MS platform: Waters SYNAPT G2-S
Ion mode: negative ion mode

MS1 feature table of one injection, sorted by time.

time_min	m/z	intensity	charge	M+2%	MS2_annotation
0.70	165.040	4.3e4	-	-
0.70	154.061	2.9e3	-	-
0.70	308.096	2.7e3	-	-
0.76	254.979	2.7e4	1	-
0.76	101.024	3.0e3	-	-
0.76	260.871	2.9e3	-	-
0.76	143.034	2.3e3	-	-
0.85	191.019	7.7e5	1	-	Citric acid, C6H8O7 [M-H]-
0.85	111.009	4.3e5	1	-
0.85	167.020	2.1e5	1	-	C5H3N4O3-
0.85	173.008	5.4e4	-	-
0.85	129.019	5.0e4	1	-
0.85	264.986	1.5e4	-	-
0.85	205.034	9.0e3	-	-
0.85	147.029	7.6e3	-	-
0.85	175.024	6.5e3	-	-
0.85	130.998	5.4e3	-	-
0.85	154.999	5.2e3	-	-
0.85	133.050	4.9e3	-	-
0.85	203.996	3.9e3	-	-
0.85	210.043	3.1e3	-	-
0.85	142.050	3.1e3	-	-
0.91	216.908	4.7e4	-	-
0.91	286.967	1.3e4	-	-
0.91	336.855	1.1e4	-	-
0.91	194.926	6.1e3	-	-
0.91	194.959	3.3e3	-	-
0.91	243.060	3.0e3	-	-
0.98	405.023	2.0e4	-	-
0.98	310.966	2.0e4	-	-
0.98	381.025	4.6e3	-	-
0.98	435.952	4.3e3	-	-
0.98	452.895	2.6e3	-	-
1.04	227.996	3.6e4	1	4	C8H6NO5S-
1.04	332.948	1.1e4	-	-
1.04	348.921	3.2e3	-	-
1.04	151.026	2.4e3	-	-
1.04	148.040	2.3e3	-	-
1.10	128.035	7.1e3	-	-
1.10	387.013	3.2e3	-	-
1.18	222.990	3.6e4	-	-
1.18	189.039	1.5e4	-	-
1.18	218.996	1.2e4	-	-
1.18	302.049	6.4e3	-	-
1.18	240.050	5.4e3	-	-
1.18	342.040	4.8e3	-	-
1.18	176.980	4.5e3	-	-
1.18	180.066	4.0e3	-	-
1.18	365.131	3.3e3	1	-
1.24	260.021	8.8e4	-	-
1.24	282.003	2.1e4	1	-
1.24	214.017	1.3e4	-	-
1.24	147.030	5.5e3	-	-
1.24	301.053	4.1e3	-	-
1.24	379.968	3.7e3	-	-
1.24	190.965	3.6e3	-	-
1.24	418.104	2.9e3	-	-
1.24	221.065	2.8e3	-	-
1.24	117.019	2.8e3	-	-
1.32	192.980	2.1e4	-	-
1.32	197.067	1.1e4	-	-
1.32	225.061	8.2e3	-	-
1.32	191.001	4.9e3	-	-
1.32	263.021	4.2e3	1	-
1.32	343.063	2.8e3	1	-
1.37	328.041	6.4e3	1	-
1.37	188.985	5.6e3	-	-
1.37	205.034	3.8e3	-	-
1.37	168.029	3.2e3	-	-
1.37	267.071	2.2e3	-	-
1.45	188.001	3.0e4	1	-
1.45	324.068	1.5e4	1	-
1.45	232.026	5.7e3	-	-
1.45	167.034	3.9e3	-	-
1.45	161.045	3.8e3	-	-
1.45	280.026	3.3e3	-	-
1.45	202.017	2.4e3	-	-
1.45	108.046	2.2e3	-	-
1.51	182.045	2.8e4	-	-
1.51	138.056	1.5e4	-	-
1.51	180.052	1.4e4	-	-
1.51	204.980	1.4e4	-	-
1.51	197.044	9.3e3	-	-
1.51	142.051	7.1e3	-	-
1.51	144.066	4.4e3	-	-
1.51	163.061	2.2e3	-	-
1.57	319.063	3.1e4	-	-
1.57	230.047	1.4e4	-	-
1.57	215.102	1.2e4	-	-
1.57	258.005	7.4e3	-	-	C9H8NO6S-
1.57	341.044	3.9e3	-	-
1.65	181.036	3.0e5	-	-
1.65	383.114	1.8e4	-	-
1.65	385.056	1.7e4	-	-
1.65	138.030	1.4e4	-	-
1.65	219.076	3.7e3	-	-
1.65	164.071	2.5e3	-	-
1.65	382.095	2.2e3	-	-
1.71	283.065	9.9e3	-	-
1.71	379.155	5.5e3	-	-
1.71	310.112	4.4e3	-	-
1.71	315.068	3.1e3	-	-
1.71	141.019	2.5e3	-	-
1.79	165.041	3.6e5	-	-
1.79	197.067	7.0e4	-	-	C7H9N4O3-
1.79	108.020	8.3e3	-	-
1.79	295.981	6.5e3	-	-
1.79	270.107	5.0e3	-	-
1.79	144.066	5.0e3	-	-
1.79	291.014	4.8e3	-	-
1.79	389.085	4.4e3	-	-
1.79	147.066	4.3e3	-	-
1.79	287.073	3.6e3	-	-
1.79	154.049	2.4e3	-	-
1.84	301.053	9.6e3	-	-
1.84	329.083	7.6e3	-	-
1.84	220.974	6.0e3	-	-
1.84	128.035	4.9e3	-	-
1.84	379.059	3.2e3	-	-
1.84	393.134	2.6e3	-	-
1.84	173.081	2.6e3	-	-
1.93	195.051	5.3e5	-	-	C7H7N4O3-
1.93	206.996	4.2e5	-	-
1.93	227.995	1.1e5	1	3	C8H6NO5S-
1.93	303.069	1.0e5	-	-
1.93	274.000	4.9e4	-	-
1.93	218.995	4.0e4	-	-
1.93	278.067	2.9e4	-	-
1.93	357.077	2.2e4	-	-
1.93	211.082	2.0e4	-	-
1.93	365.013	1.8e4	-	-
1.93	393.098	1.4e4	-	-
1.93	279.096	1.4e4	-	-
1.93	232.974	1.3e4	-	-
1.93	148.040	1.1e4	-	-
1.93	249.005	7.3e3	-	-
1.93	153.019	4.6e3	-	-
1.93	131.035	4.4e3	-	-
1.93	161.045	3.4e3	-	-
1.93	368.094	2.9e3	-	-
1.93	124.040	2.6e3	-	-
1.93	419.148	2.2e3	-	-
1.99	246.989	1.3e5	-	-
1.99	324.068	1.1e5	-	-
1.99	233.011	3.3e4	1	-
1.99	167.034	3.3e4	-	-
1.99	343.062	2.2e4	-	-
1.99	137.023	1.5e4	-	-
1.99	340.066	1.0e4	-	-
1.99	147.032	6.4e3	-	-
1.99	401.102	5.6e3	-	-
1.99	389.102	4.9e3	-	-
1.99	335.040	4.7e3	-	-
1.99	543.124	4.7e3	-	-
1.99	153.055	3.4e3	-	-
1.99	277.036	3.3e3	-	-
1.99	371.077	3.1e3	-	-
2.05	375.124	4.3e5	1	-
2.05	204.979	1.6e5	-	-	C6H5O6S-
2.05	194.044	1.5e5	-	-
2.05	150.055	5.1e4	-	-
2.05	230.995	3.0e4	-	-
2.05	182.046	2.9e4	-	-
2.05	230.011	2.8e4	-	-
2.05	258.989	1.8e4	-	-
2.05	362.148	1.7e4	-	-
2.05	125.024	1.7e4	-	-
2.05	363.159	1.4e4	-	-
2.05	397.105	1.1e4	1	-
2.05	111.008	8.8e3	-	-
2.05	267.095	8.6e3	-	-
2.05	227.102	8.4e3	-	-
2.05	413.102	8.3e3	-	-
2.05	415.117	7.7e3	-	-
2.05	399.086	6.4e3	-	-
2.05	343.098	3.1e3	-	-
2.05	429.096	2.7e3	1	-
2.13	188.985	2.4e6	-	-	C6H5O5S-
2.13	109.029	3.2e5	-	-
2.13	303.014	1.1e5	-	-
2.13	121.029	8.6e4	-	-
2.13	223.059	6.6e4	-	-
2.13	305.029	2.6e4	-	-
2.13	181.049	2.1e4	-	-
2.13	137.060	5.6e3	-	-
2.13	347.093	5.3e3	-	-
2.13	259.025	5.1e3	-	-
2.13	217.016	4.8e3	-	-
2.13	157.049	4.4e3	-	-
2.13	119.051	4.0e3	-	-
2.13	387.123	2.9e3	-	-
2.13	162.022	2.6e3	-	-
2.13	292.082	2.5e3	-	-
2.19	261.005	2.4e5	1	4
2.19	273.004	1.8e5	-	-
2.19	193.049	4.3e4	-	-
2.19	247.025	3.2e4	-	-
2.19	242.994	3.1e4	-	-
2.19	158.081	2.3e4	-	-
2.19	163.039	1.4e4	-	-
2.19	367.098	9.5e3	-	-
2.19	199.096	9.3e3	1	-
2.19	304.082	7.4e3	-	-
2.19	276.999	6.9e3	-	-
2.19	333.114	6.4e3	-	-
2.19	211.059	6.3e3	-	-
2.19	169.086	5.9e3	-	-
2.19	367.061	5.5e3	-	-
2.19	179.034	5.2e3	-	-
2.19	354.080	4.8e3	-	-
2.19	417.169	4.5e3	1	-
2.19	213.075	4.1e3	-	-
2.19	303.141	3.9e3	-	-
2.19	405.168	3.7e3	-	-
2.19	445.200	3.3e3	1	-
2.19	381.076	3.2e3	-	-
2.19	317.082	3.1e3	-	-
2.19	209.043	2.6e3	-	-
2.19	239.054	2.4e3	-	-
2.27	361.145	1.1e5	-	-
2.27	369.077	3.9e4	-	-
2.27	369.022	2.2e4	-	-
2.27	357.114	2.2e4	1	-
2.27	175.024	1.9e4	1	-
2.27	113.024	1.8e4	-	-
2.27	255.086	1.1e4	-	-
2.27	415.154	1.1e4	1	-
2.27	252.085	9.9e3	-	-
2.27	215.090	7.7e3	-	-
2.27	160.039	7.3e3	-	-
2.27	288.999	6.8e3	-	-
2.27	259.116	6.0e3	-	-
2.27	153.019	5.4e3	-	-
2.27	359.093	4.9e3	-	-
2.27	385.108	4.4e3	-	-
2.27	399.123	3.9e3	-	-
2.27	429.131	3.4e3	-	-
2.27	220.059	3.2e3	-	-
2.27	425.101	2.5e3	-	-
2.33	212.001	2.0e6	-	-
2.33	203.000	1.6e5	-	-	C7H7O5S-
2.33	245.010	5.1e4	-	-
2.33	371.092	3.5e4	1	-
2.33	275.020	2.8e4	-	-
2.33	359.129	2.5e4	1	-
2.33	377.139	2.4e4	1	-
2.33	383.092	1.8e4	1	-
2.33	305.066	1.2e4	-	-
2.33	270.989	1.0e4	-	-
2.33	123.045	9.3e3	-	-
2.33	401.102	9.3e3	-	-
2.33	161.023	9.0e3	-	-
2.33	191.033	4.5e3	-	-
2.33	393.074	4.1e3	1	-
2.33	195.065	3.7e3	-	-
2.33	135.045	3.4e3	-	-
2.33	320.112	3.0e3	-	-
2.33	165.055	2.9e3	-	-
2.33	332.113	2.8e3	-	-
2.33	222.075	2.4e3	-	-
2.41	178.050	2.8e6	1	-	C9H8NO3-
2.41	263.101	1.5e6	-	-
2.41	145.061	3.7e5	-	-
2.41	383.038	3.6e4	1	-
2.41	127.051	3.1e4	-	-
2.41	250.070	3.0e4	-	-
2.41	399.160	2.1e4	1	-
2.41	326.084	2.0e4	-	-
2.41	289.035	1.2e4	-	-
2.41	380.089	1.1e4	-	-
2.41	403.154	9.4e3	1	-
2.41	167.036	8.0e3	-	-
2.41	128.035	7.8e3	-	-
2.41	206.081	6.6e3	-	-
2.41	162.055	6.5e3	-	-
2.41	401.139	5.3e3	-	-
2.41	306.098	4.4e3	-	-
2.41	443.184	4.1e3	-	-
2.41	210.076	3.6e3	-	-
2.41	149.060	2.7e3	-	-
2.41	303.052	2.2e3	-	-
2.47	287.020	1.8e6	-	-
2.47	241.117	1.0e5	1	-
2.47	207.065	9.8e4	-	-
2.47	373.108	6.3e4	1	-
2.47	230.995	5.0e4	1	-
2.47	401.175	1.9e4	1	-
2.47	151.039	1.4e4	-	-
2.47	171.065	1.4e4	-	-
2.47	395.090	1.2e4	1	-
2.47	335.131	5.4e3	-	-
2.47	197.080	4.7e3	-	-
2.47	361.108	4.4e3	-	-
2.47	525.115	2.9e3	-	-
2.53	150.056	4.9e4	-	-
2.53	347.166	2.8e4	-	-
2.53	393.044	2.0e4	-	-
2.53	415.026	1.3e4	-	-
2.53	371.129	9.2e3	-	-
2.53	355.098	6.3e3	-	-
2.53	197.129	4.2e3	-	-
2.53	181.086	2.7e3	-	-
2.61	193.034	3.4e4	-	-
2.61	259.026	3.3e4	-	-
2.61	367.098	2.6e4	-	-
2.61	257.010	2.1e4	-	-
2.61	242.011	1.3e4	-	-
2.61	215.091	1.2e4	-	-
2.61	368.076	1.0e4	-	-
2.61	299.074	7.8e3	-	-
2.61	177.055	7.3e3	-	-
2.61	455.147	4.2e3	-	-
2.61	439.117	3.6e3	-	-
2.61	370.056	3.3e3	-	-
2.61	455.112	3.0e3	-	-
2.61	237.073	2.6e3	-	-
2.61	131.035	2.5e3	-	-
2.67	201.112	7.4e4	-	-
2.67	341.120	2.7e4	-	-
2.67	343.135	1.7e4	1	-
2.67	379.098	1.5e4	-	-
2.67	130.087	1.4e4	-	-
2.67	193.047	9.2e3	-	-
2.67	190.050	6.9e3	-	-
2.67	199.096	5.4e3	-	-
2.67	285.004	3.5e3	-	-
2.67	347.130	3.3e3	-	-
2.67	225.111	3.1e3	-	-
2.67	331.099	2.7e3	-	-
2.67	205.048	2.4e3	-	-
2.75	203.001	3.9e5	-	-	C7H7O5S-
2.75	345.151	1.5e5	-	-
2.75	350.083	8.9e4	-	-
2.75	123.045	4.2e4	-	-
2.75	157.086	1.3e4	-	-
2.75	239.089	1.2e4	-	-
2.75	447.216	9.7e3	1	-
2.75	183.065	6.5e3	-	-
2.75	349.145	4.6e3	-	-
2.75	571.133	2.5e3	-	-
2.75	421.164	2.4e3	-	-
2.75	308.114	2.3e3	-	-
2.81	245.010	1.3e4	-	-
2.81	363.124	3.8e3	-	-
2.89	187.007	5.7e6	1	-	C7H7O4S-
2.89	107.050	4.6e5	-	-
2.89	427.190	2.3e4	1	-
2.89	173.081	4.5e3	-	-
2.95	495.215	2.9e5	-	-
2.95	150.056	4.2e4	-	-
2.95	273.005	2.5e4	-	-
2.95	217.016	7.4e3	-	-
2.95	193.049	5.8e3	-	-
2.95	195.065	4.4e3	-	-
2.95	195.049	4.3e3	-	-
2.95	397.144	3.3e3	-	-
2.95	225.075	2.7e3	-	-
3.00	203.001	7.5e4	-	-	C7H7O5S-
3.00	557.050	3.6e4	1	-
3.00	373.109	2.1e4	-	-
3.00	359.130	1.4e4	1	-
3.00	123.045	9.9e3	-	-
3.00	489.132	7.6e3	-	-
3.00	395.090	7.5e3	-	-
3.00	218.995	3.5e3	-	-
3.00	381.023	3.0e3	-	-
3.00	427.116	2.9e3	-	-
3.00	227.127	2.5e3	-	-
3.08	375.124	4.1e4	1	-
3.08	368.076	1.7e4	-	-
3.08	401.137	1.6e4	-	-
3.08	145.061	1.3e4	-	-
3.08	397.106	1.1e4	-	-
3.08	447.216	8.5e3	1	-
3.08	579.031	8.4e3	-	-
3.08	429.206	6.9e3	1	-
3.08	403.189	6.4e3	1	-
3.08	343.135	6.1e3	-	-
3.08	165.055	6.1e3	-	-
3.08	383.093	4.5e3	-	-
3.08	199.096	3.4e3	-	-
3.08	287.147	2.8e3	-	-
3.08	231.122	2.8e3	-	-
3.14	207.063	3.8e4	-	-
3.14	401.175	3.4e4	1	-
3.14	283.025	2.0e4	-	-
3.14	459.143	9.1e3	-	-
3.14	431.221	8.4e3	-	-
3.14	203.070	4.6e3	-	-
3.14	469.161	3.0e3	-	-
3.14	481.125	2.8e3	-	-
3.14	495.175	2.8e3	1	-
3.14	205.049	2.2e3	-	-
3.22	372.107	3.8e4	-	-
3.22	239.089	1.2e4	-	-
3.22	212.001	1.1e4	-	-
3.22	219.122	9.6e3	-	-
3.22	478.164	8.7e3	-	-
3.22	243.122	7.4e3	1	-
3.22	357.114	7.1e3	-	-
